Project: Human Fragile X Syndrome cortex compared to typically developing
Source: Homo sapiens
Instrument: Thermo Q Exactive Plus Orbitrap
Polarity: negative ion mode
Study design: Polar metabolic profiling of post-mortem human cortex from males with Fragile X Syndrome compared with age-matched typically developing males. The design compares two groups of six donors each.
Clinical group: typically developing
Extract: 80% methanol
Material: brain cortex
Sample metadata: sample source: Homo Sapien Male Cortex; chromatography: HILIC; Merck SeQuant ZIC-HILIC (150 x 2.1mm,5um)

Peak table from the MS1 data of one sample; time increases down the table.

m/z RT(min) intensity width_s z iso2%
268.105 7.64 3.7e4 26 - -
296.952 7.64 1.4e5 20 - -
434.134 7.64 9.3e4 8 1 -
243.046 7.64 4.2e4 10 - -
363.023 7.66 2.1e5 13 - -
302.092 7.66 1.8e5 7 - -
145.051 7.66 1.3e5 12 - -
212.056 7.66 1.1e5 20 - -
190.071 7.66 9.6e4 12 - -
202.017 7.66 8.7e4 16 - -
298.948 7.66 6.6e4 17 - -
362.027 7.66 6.2e4 10 - -
368.125 7.66 5.6e4 10 - -
81.044 7.66 5.6e4 10 - -
122.035 7.66 5.1e4 6 - -
110.035 7.66 4.7e4 6 - -
124.050 7.66 4.6e4 6 - -
163.024 7.66 3.8e4 16 - -
93.016 7.66 3.7e4 48 - -
219.027 7.66 3.7e4 12 - -
95.024 7.66 3.7e4 6 - -
161.056 7.69 1.5e5 27 - -
80.964 7.69 8.8e4 158 - -
208.934 7.69 7.9e4 27 - -
239.115 7.69 6.0e4 16 - -
157.051 7.69 5.0e4 7 - -
110.975 7.69 4.7e4 20 - -
131.035 7.69 4.6e4 6 - -
87.007 7.71 2.0e5 6 - -
296.942 7.71 1.6e5 44 - -
383.052 7.71 1.3e5 30 - -
279.048 7.71 7.0e4 14 - -
220.028 7.71 6.7e4 10 - -
177.040 7.71 5.8e4 16 - -
257.819 7.74 2.3e5 3 - -
151.025 7.74 2.2e5 6 - -
255.822 7.74 2.1e5 3 - -
170.832 7.74 1.9e5 24 - -
381.085 7.74 1.1e5 24 - -
172.829 7.74 9.3e4 19 - -
480.153 7.74 7.2e4 11 - -
259.816 7.74 6.1e4 6 - -
396.095 7.74 5.2e4 20 - -
547.191 7.74 3.9e4 14 - -
78.958 7.76 3.6e5 7 - -
163.060 7.76 2.6e5 22 - -
201.801 7.76 1.6e5 26 - -
231.070 7.76 1.2e5 18 1 -
168.835 7.76 1.0e5 19 - -
209.909 7.76 1.0e5 39 - -
122.877 7.76 4.6e4 24 - -
165.031 7.76 4.5e4 7 - -
344.110 7.76 6.0e4 18 - -
146.045 7.78 3.7e5 6 - -
291.092 7.78 3.4e5 13 - -
383.100 7.78 1.4e5 27 - -
438.175 7.78 1.1e5 15 1 -
167.044 7.78 9.9e4 26 - -
665.121 7.78 8.7e4 21 - -
181.062 7.78 6.2e4 10 - -
331.555 7.78 5.3e4 11 - -
223.028 7.78 4.7e4 20 - -
239.030 7.78 4.5e4 9 - -
456.139 7.78 4.4e4 21 - -
138.019 7.78 4.0e4 61 - -
309.077 7.79 5.8e4 21 - -
87.007 7.81 3.4e5 6 - -
185.012 7.81 3.2e5 23 - -
360.087 7.81 8.9e4 25 - -
219.051 7.81 8.3e4 9 - -
165.033 7.81 5.5e4 6 - -
165.047 7.81 5.1e4 13 - -
188.067 7.81 4.3e4 16 - -
215.056 7.81 4.0e4 22 - -
245.125 7.81 8.2e4 16 - -
357.110 7.81 6.3e4 10 - -
292.093 7.81 4.5e4 16 - -
267.035 7.81 4.1e4 12 - -
664.119 7.83 3.2e5 24 - -
83.024 7.83 2.2e5 6 - -
498.164 7.83 2.1e5 13 1 6
71.013 7.83 1.9e5 27 - -
134.894 7.83 1.5e5 26 - -
335.065 7.83 1.3e5 20 1 -
91.029 7.83 1.2e5 9 - -
175.061 7.83 9.3e4 19 - -
497.168 7.83 6.2e4 13 - -
186.077 7.83 5.3e4 16 - -
366.057 7.83 5.2e4 10 - -
263.089 7.83 5.1e4 10 - -
221.049 7.83 4.5e4 7 - -
382.104 7.83 4.3e4 15 - -
205.071 7.83 3.8e4 9 - -
264.055 7.86 1.6e5 24 - -
207.068 7.86 1.1e5 22 - -
924.406 7.86 4.6e4 9 - -
228.999 7.86 3.9e4 10 - -
121.028 7.88 2.9e5 43 - -
398.135 7.88 2.6e5 17 - -
284.049 7.88 1.6e5 13 - -
